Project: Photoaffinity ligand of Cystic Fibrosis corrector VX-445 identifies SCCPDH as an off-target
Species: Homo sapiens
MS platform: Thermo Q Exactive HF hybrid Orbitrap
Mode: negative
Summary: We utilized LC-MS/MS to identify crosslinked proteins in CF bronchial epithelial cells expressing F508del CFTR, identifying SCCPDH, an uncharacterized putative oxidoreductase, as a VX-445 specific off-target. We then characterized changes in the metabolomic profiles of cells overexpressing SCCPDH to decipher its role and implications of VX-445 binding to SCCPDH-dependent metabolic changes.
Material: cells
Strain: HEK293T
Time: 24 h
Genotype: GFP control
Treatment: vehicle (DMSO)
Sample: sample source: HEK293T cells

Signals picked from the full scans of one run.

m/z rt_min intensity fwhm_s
132.867 15.79 1.4e5 3
134.046 15.79 6.8e4 3
146.965 15.81 6.1e4 3
174.956 15.82 2.2e5 3
107.025 15.82 5.6e4 8
78.959 15.83 1.0e5 5
190.928 15.83 6.8e4 5
91.030 15.84 3.0e4 10
134.046 15.84 6.7e4 1
106.041 15.86 6.4e4 2
146.965 15.86 5.9e4 3
90.010 15.86 5.7e4 15
191.019 15.87 1.2e5 2
95.025 15.88 3.7e4 16
132.867 15.90 1.3e5 3
191.019 15.90 1.2e5 2
146.938 15.90 5.1e4 77
78.959 15.91 1.1e5 2
109.040 15.91 4.2e4 3
112.985 15.91 2.3e5 13
89.024 15.91 2.1e5 7
91.030 15.91 3.3e4 3
90.010 15.92 5.2e4 1
174.955 15.93 2.3e5 5
112.985 15.94 2.2e5 2
191.019 15.94 1.2e5 4
89.024 15.94 2.0e5 3
104.025 15.94 4.7e4 31
116.928 15.95 4.0e4 4
78.959 15.95 1.0e5 6
90.010 15.96 5.6e4 2
107.024 15.96 5.4e4 3
109.040 15.97 4.5e4 2
106.041 15.97 7.4e4 2
174.955 15.98 2.2e5 1
132.867 15.98 1.3e5 5
106.040 15.98 7.5e4 2
91.030 15.98 3.3e4 11
116.928 15.99 4.3e4 8
112.985 15.99 2.3e5 8
107.024 15.99 5.4e4 2
78.959 16.01 1.0e5 4
84.009 16.01 2.3e4 2
191.019 16.04 1.2e5 5
146.965 16.04 6.5e4 15
134.047 16.06 6.4e4 2
174.955 16.08 2.3e5 7
132.867 16.08 1.3e5 4
134.046 16.08 7.3e4 4
190.928 16.10 7.0e4 22
90.010 16.10 5.5e4 5
78.959 16.11 1.0e5 13
94.005 16.11 2.5e4 17
132.867 16.12 1.4e5 2
107.025 16.12 5.8e4 8
116.928 16.12 3.6e4 4
132.867 16.14 1.3e5 3
107.024 16.14 5.6e4 2
109.040 16.14 4.3e4 11
112.985 16.15 2.2e5 4
191.019 16.15 1.1e5 2
174.955 16.16 2.3e5 3
107.025 16.18 5.8e4 1
91.030 16.18 3.0e4 7
132.867 16.19 1.3e5 2
104.025 16.19 4.7e4 3
106.040 16.20 9.1e4 2
90.010 16.21 5.7e4 4
174.955 16.22 2.2e5 3
104.025 16.22 4.2e4 1
132.867 16.22 1.4e5 2
146.965 16.22 6.3e4 4
116.928 16.23 3.9e4 18
89.024 16.23 2.2e5 15
104.025 16.23 4.6e4 5
112.985 16.24 2.3e5 2
132.867 16.24 1.4e5 3
134.046 16.24 7.0e4 5
162.838 16.24 3.1e4 117
174.955 16.26 2.2e5 2
106.040 16.27 6.4e4 1
174.956 16.28 2.3e5 2
90.010 16.28 1.5e5 1
109.040 16.28 8.6e4 32
107.025 16.28 6.2e4 6
83.025 16.28 5.5e4 2
91.030 16.28 5.3e4 14
122.035 16.28 5.0e4 1
121.040 16.28 4.9e4 33
93.009 16.28 4.5e4 86
107.036 16.28 4.4e4 1
92.025 16.28 4.3e4 2
130.040 16.28 3.8e4 17
89.014 16.28 3.6e4 1
131.035 16.28 3.5e4 1
134.035 16.28 3.4e4 1
136.051 16.28 3.3e4 63
107.044 16.28 3.2e4 1
119.024 16.28 3.1e4 17
148.051 16.28 3.1e4 1
